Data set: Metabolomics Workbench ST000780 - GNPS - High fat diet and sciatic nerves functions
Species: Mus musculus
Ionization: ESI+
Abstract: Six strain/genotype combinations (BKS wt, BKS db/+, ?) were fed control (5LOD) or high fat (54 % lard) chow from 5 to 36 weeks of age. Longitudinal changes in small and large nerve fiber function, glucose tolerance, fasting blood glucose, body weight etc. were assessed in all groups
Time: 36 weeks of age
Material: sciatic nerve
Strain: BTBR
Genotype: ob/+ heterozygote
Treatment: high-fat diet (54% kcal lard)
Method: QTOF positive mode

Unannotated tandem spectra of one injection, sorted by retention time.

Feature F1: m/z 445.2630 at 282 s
m/z	Intensity
59.0619	6.8
81.0718	2.1
100.1123	2.3
164.9864	4.5
179.0001	10.1
195.0431	5.4
247.0651	20.7
329.1280	4.2
341.0035	4.3
427.2474	100.0

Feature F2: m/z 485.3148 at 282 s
m/z	Intensity
130.1241	4.2
131.0049	2.1
195.0329	2.8
351.2572	100.0
369.2672	13.7
425.2895	11.3
425.3188	2.5
485.3166	72.4

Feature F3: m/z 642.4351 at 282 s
m/z	Intensity
119.0866	25.7
367.2709	2.8
385.2956	17.0
453.3501	4.6
467.3746	2.9
487.3399	9.0
491.3387	6.4
505.3519	22.1
625.4072	100.0
642.4337	56.8

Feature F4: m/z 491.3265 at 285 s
m/z	Intensity
100.1111	3.0
104.9920	9.6
137.0177	2.9
237.0842	4.5
317.1119	3.5
357.1236	2.8
357.2703	2.8
409.3268	100.0
431.3038	28.2
474.3150	6.4

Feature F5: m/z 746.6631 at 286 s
m/z	Intensity
125.1087	2.8
184.0729	14.9
360.3233	40.8
409.3279	100.0
605.5464	7.5
631.5630	2.5
746.6597	11.3

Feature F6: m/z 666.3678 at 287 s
m/z	Intensity
433.1541	2.8
453.1208	2.6
509.1840	10.8
565.2484	8.0
621.3076	94.3
666.3666	100.0

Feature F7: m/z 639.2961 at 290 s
m/z	Intensity
335.1771	7.3
336.1804	9.1
453.1222	8.2
454.1257	11.6
509.1833	20.0
510.1862	34.2
565.2465	9.4
566.2480	38.5
621.3085	8.4
622.3085	100.0

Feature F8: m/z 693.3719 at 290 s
m/z	Intensity
73.0780	7.7
184.0733	3.1
578.5196	100.0
578.5512	2.8
621.2851	4.3
621.3160	2.9
676.5030	20.9
693.3761	75.3

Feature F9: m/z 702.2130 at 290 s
m/z	Intensity
223.0641	16.4
281.0514	18.7
341.0181	31.7
355.0693	68.7
371.0990	66.0
429.0887	46.4
445.1200	41.6
643.2886	22.6
644.2908	20.3
702.2083	100.0

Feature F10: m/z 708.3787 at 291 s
m/z	Intensity
88.0773	10.5
453.1267	0.6
509.1850	1.5
565.2443	1.7
621.3077	15.6
706.0984	0.7
708.3757	100.0

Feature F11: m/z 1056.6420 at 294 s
m/z	Intensity
509.1826	4.3
565.2454	8.2
621.3074	100.0
638.3336	34.5
1056.6396	13.6

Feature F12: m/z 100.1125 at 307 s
m/z	Intensity
53.0424	3.9
55.0571	100.0
83.0878	61.9
100.1145	50.4

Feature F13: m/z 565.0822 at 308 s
m/z	Intensity
116.9664	2.0
161.0297	2.4
195.0367	25.5
268.9468	5.7
295.0017	2.1
310.9975	2.2
329.0067	13.8
353.0439	3.0
371.0520	100.0
565.0756	13.5

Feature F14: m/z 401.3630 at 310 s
m/z	Intensity
59.0650	17.6
95.0860	9.6
149.0168	12.4
214.9567	22.4
221.1467	7.6
289.0727	85.3
296.9648	21.9
301.1248	13.2
383.3479	100.0
384.3636	10.0

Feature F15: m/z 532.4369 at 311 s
m/z	Intensity
83.0871	1.8
100.1121	24.3
116.9682	8.5
165.0938	5.1
195.0351	39.7
359.3265	3.8
369.3421	3.8
435.3611	8.3
515.3530	9.0
532.4380	100.0

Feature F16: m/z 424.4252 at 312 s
m/z	Intensity
59.0629	100.0
133.0860	5.4
149.0256	7.6
195.0367	3.3
239.1470	5.4
366.3888	6.7
389.2701	4.1
407.2820	3.8
407.3431	6.6
424.4265	62.1

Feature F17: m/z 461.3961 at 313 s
m/z	Intensity
131.0882	11.7
137.1025	11.3
149.0956	19.4
177.0887	27.0
291.2299	9.0
373.3018	11.9
383.3824	19.8
401.3820	8.8
411.3652	12.5
429.3701	100.0

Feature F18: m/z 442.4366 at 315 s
m/z	Intensity
59.0628	100.0
232.9861	2.0
425.3121	4.1
442.4393	91.0

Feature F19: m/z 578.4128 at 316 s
m/z	Intensity
116.9673	10.8
134.9867	2.1
152.9891	3.0
195.0360	100.0
578.4194	28.1

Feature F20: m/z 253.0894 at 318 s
m/z	Intensity
59.0631	40.2
88.9369	2.4
114.9531	2.1
116.9683	65.5
134.9783	5.7
152.9892	3.2
195.0361	100.0
253.0900	11.0

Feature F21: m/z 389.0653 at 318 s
m/z	Intensity
116.9680	28.9
134.9786	4.6
195.0360	100.0
371.0525	19.2
389.0632	6.3

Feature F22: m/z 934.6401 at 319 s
m/z	Intensity
471.2368	11.2
527.2992	18.3
581.2371	10.6
637.2981	15.0
675.3510	9.2
693.3615	21.2
731.4142	14.1
749.4242	31.8
805.4848	12.3
934.6377	100.0

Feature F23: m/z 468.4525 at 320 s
m/z	Intensity
59.0623	97.5
133.0849	23.7
195.0407	28.6
274.0098	13.6
283.1656	20.7
283.1848	78.4
380.3974	100.0
451.3650	26.2
451.3957	17.4
468.4532	86.3

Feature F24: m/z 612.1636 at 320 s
m/z	Intensity
207.0310	15.2
223.0640	29.6
266.9947	6.7
281.0517	100.0
297.0818	66.5
299.0609	14.2
355.0706	75.7
373.0797	10.8
595.1351	25.0
612.1600	53.6

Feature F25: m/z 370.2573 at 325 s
m/z	Intensity
88.0925	3.9
118.9193	9.0
162.9432	5.3
184.0698	2.8
222.0154	4.6
262.2459	10.1
353.2014	7.8
353.3354	3.9
361.2486	23.6
370.2569	100.0

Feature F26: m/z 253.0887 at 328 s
m/z	Intensity
59.0629	39.4
88.9367	3.0
114.9532	2.6
116.9682	78.2
134.9783	5.9
152.9885	2.5
195.0357	100.0
253.0895	10.3

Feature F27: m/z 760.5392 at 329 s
m/z	Intensity
184.0738	70.3
575.5023	100.0
619.5303	3.0
702.5557	3.1

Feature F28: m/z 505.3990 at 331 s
m/z	Intensity
59.0621	100.0
195.0345	9.3
505.4031	61.3

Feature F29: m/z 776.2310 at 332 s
m/z	Intensity
266.9996	8.9
281.0507	18.0
341.0177	19.7
355.0700	48.1
371.1006	50.3
429.0885	24.3
445.1200	25.1
503.1057	18.4
741.1942	17.2
776.2308	100.0

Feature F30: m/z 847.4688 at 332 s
m/z	Intensity
195.0360	38.9
401.1944	23.1
587.5219	4.1
587.5578	4.6
662.6156	19.8
750.5852	100.0
787.4316	5.0
789.6280	8.1
830.5312	7.3
830.5596	5.2
